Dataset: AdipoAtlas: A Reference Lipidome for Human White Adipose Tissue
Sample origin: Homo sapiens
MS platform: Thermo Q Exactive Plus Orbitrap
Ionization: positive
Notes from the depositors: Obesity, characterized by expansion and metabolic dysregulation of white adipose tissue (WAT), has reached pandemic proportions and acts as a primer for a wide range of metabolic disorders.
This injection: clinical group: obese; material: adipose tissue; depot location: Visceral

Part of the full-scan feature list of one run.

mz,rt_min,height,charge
214.084,3.09,8.0e5,-
277.180,3.12,1.9e6,1
100.076,3.16,5.2e6,-
327.078,3.17,1.8e6,-
214.084,3.19,7.7e5,-
266.150,3.24,1.4e6,1
100.076,3.25,5.6e6,-
288.253,3.25,1.6e6,1
310.235,3.25,1.3e6,1
114.092,3.25,1.1e6,-
100.076,3.29,5.3e6,-
291.196,3.32,6.5e5,-
309.206,3.33,3.5e6,1
125.986,3.38,1.4e6,-
163.075,3.41,1.3e6,-
114.092,3.42,9.9e5,-
214.095,3.42,7.3e5,-
102.092,3.44,2.6e6,-
244.227,3.44,2.5e6,1
249.185,3.44,1.4e6,1
277.180,3.45,3.4e6,-
161.096,3.45,1.4e6,1
203.107,3.45,1.3e6,-
149.023,3.45,1.2e6,-
299.162,3.45,8.5e5,1
146.980,3.50,4.2e6,-
235.169,3.52,6.4e6,1
304.300,3.56,2.7e6,1
365.136,3.56,7.8e5,-
233.211,3.57,1.8e6,1
452.322,3.57,1.3e6,1
294.264,3.57,6.6e5,1
163.075,3.58,5.0e6,1
305.168,3.59,1.0e6,-
214.084,3.59,7.2e5,-
343.154,3.60,3.3e6,1
360.181,3.60,1.4e6,-
119.086,3.66,8.2e5,1
371.327,3.69,1.2e6,1
284.222,3.69,1.1e6,1
214.085,3.69,7.1e5,-
214.084,3.70,7.9e5,-
118.065,3.71,2.3e6,-
309.206,3.73,1.9e6,-
289.154,3.75,7.5e5,-
433.178,3.76,7.5e5,1
155.047,3.77,4.1e6,-
516.259,3.78,1.0e6,1
301.216,3.79,6.9e5,1
214.095,3.80,8.7e5,-
247.227,3.82,2.5e6,1
308.279,3.82,1.5e6,-
264.253,3.83,1.0e6,-
437.374,3.83,7.4e5,1
273.221,3.83,7.1e5,-
291.253,3.86,1.1e6,-
286.238,3.88,8.6e5,-
396.332,3.88,7.6e5,-
323.222,3.89,3.1e6,1
352.306,3.89,9.1e5,-
214.084,3.89,7.3e5,-
440.358,3.89,7.0e5,-
313.143,3.90,9.7e5,1
345.204,3.90,7.2e5,1
214.084,3.91,7.2e5,-
289.216,3.93,1.2e6,-
305.211,3.94,3.4e6,1
269.267,3.98,1.2e6,-
269.247,3.99,1.8e6,1
279.232,4.04,8.6e5,-
588.718,4.04,7.7e5,-
574.042,4.05,1.3e6,-
118.065,4.06,2.1e6,-
251.201,4.06,9.5e5,1
141.000,4.07,2.8e6,-
559.032,4.07,1.5e6,-
530.016,4.07,1.2e6,3
121.029,4.08,1.3e6,-
167.034,4.08,7.8e5,-
214.084,4.08,7.6e5,-
742.482,4.08,7.5e5,-
545.026,4.08,6.9e5,-
209.081,4.09,2.5e6,-
149.020,4.09,1.0e6,1
786.007,4.09,7.8e5,-
544.357,4.10,1.4e6,3
573.708,4.10,1.1e6,-
118.065,4.11,2.1e6,-
300.992,4.11,1.2e6,1
675.440,4.12,3.0e6,2
741.479,4.12,2.1e6,-
529.682,4.12,1.7e6,-
223.096,4.12,1.5e6,1
559.367,4.12,1.4e6,-
609.902,4.12,1.3e6,-
785.505,4.12,9.3e5,1
654.430,4.12,7.1e5,-
631.414,4.13,2.3e6,2
697.954,4.13,2.0e6,2
149.020,4.13,1.3e6,-
588.382,4.13,1.1e6,1
118.065,4.14,2.2e6,-
259.190,4.14,1.2e6,1
603.059,4.14,7.0e5,-
146.980,4.14,4.0e6,-
719.466,4.14,2.5e6,2
741.980,4.14,1.5e6,1
515.341,4.14,1.1e6,-
265.143,4.14,1.0e6,1
342.168,4.14,8.7e5,1
319.113,4.14,8.1e5,-
559.701,4.14,7.1e5,-
807.518,4.14,6.5e5,-
191.070,4.15,3.9e6,-
281.166,4.15,3.1e6,-
653.427,4.15,2.4e6,-
609.400,4.15,2.1e6,1
763.492,4.15,1.6e6,2
587.388,4.15,1.5e6,-
676.443,4.15,8.5e5,-
216.085,4.16,5.5e6,-
279.151,4.16,2.1e6,-
279.166,4.16,1.2e6,1
279.167,4.17,2.1e6,1
205.091,4.17,7.3e5,1
330.264,4.18,9.5e5,1
100.076,4.19,6.3e6,-
209.081,4.19,4.9e6,1
190.050,4.19,2.8e6,-
167.034,4.19,2.1e6,-
587.889,4.19,9.2e5,-
697.453,4.20,2.6e6,-
121.029,4.20,2.6e6,-
653.928,4.20,1.9e6,-
579.293,4.21,3.9e6,1
273.185,4.21,3.4e6,-
318.118,4.21,1.8e6,1
324.217,4.21,9.7e5,1
214.095,4.21,6.8e5,-
381.367,4.21,3.9e6,1
565.876,4.21,7.7e5,2
500.331,4.21,7.6e5,3
214.084,4.21,7.2e5,-
372.311,4.21,7.1e5,1
279.168,4.22,1.5e6,1
515.006,4.22,1.3e6,-
125.986,4.23,1.4e6,-
274.188,4.23,6.9e5,-
102.092,4.24,2.4e6,-
565.374,4.25,1.2e6,-
543.361,4.25,9.0e5,2
220.935,4.27,7.3e5,-
125.986,4.27,1.4e6,-
347.218,4.28,7.6e5,1
521.348,4.29,7.1e5,-
323.222,4.33,8.7e5,1
286.238,4.34,9.8e5,1
399.251,4.35,3.6e6,1
103.956,4.39,1.2e6,-
331.227,4.39,7.2e5,1
118.065,4.40,2.2e6,-
338.230,4.43,1.4e6,1
316.248,4.43,1.3e6,-
214.095,4.45,9.0e5,-
116.071,4.45,6.4e5,-
247.227,4.46,5.7e6,1
291.253,4.46,9.9e5,1
308.279,4.46,1.2e6,1
264.253,4.47,1.9e6,1
100.076,4.50,6.0e6,-
498.400,4.55,6.7e5,-
214.085,4.55,6.6e5,-
214.094,4.57,6.5e5,-
398.327,4.58,6.8e5,-
283.149,4.59,1.9e6,1
352.246,4.59,1.5e6,1
130.086,4.60,8.0e5,1
330.264,4.61,2.6e6,1
494.324,4.61,1.9e6,1
214.084,4.62,8.6e5,-
107.050,4.63,7.4e5,1
310.238,4.64,3.9e6,1
410.348,4.64,1.0e6,-
366.321,4.65,9.0e5,1
454.374,4.65,8.5e5,-
303.232,4.65,7.7e5,1
100.076,4.68,5.7e6,-
102.092,4.68,2.4e6,-
534.858,4.70,6.8e5,-
556.369,4.71,7.8e5,-
512.343,4.72,1.7e6,2
220.935,4.73,7.7e5,-
329.211,4.74,2.3e6,1
534.356,4.74,1.1e6,1
468.317,4.78,2.9e6,2
490.330,4.78,2.3e6,2
446.805,4.78,1.3e6,2
390.264,4.80,7.6e5,1
446.304,4.81,2.6e6,1
269.190,4.81,9.5e5,1
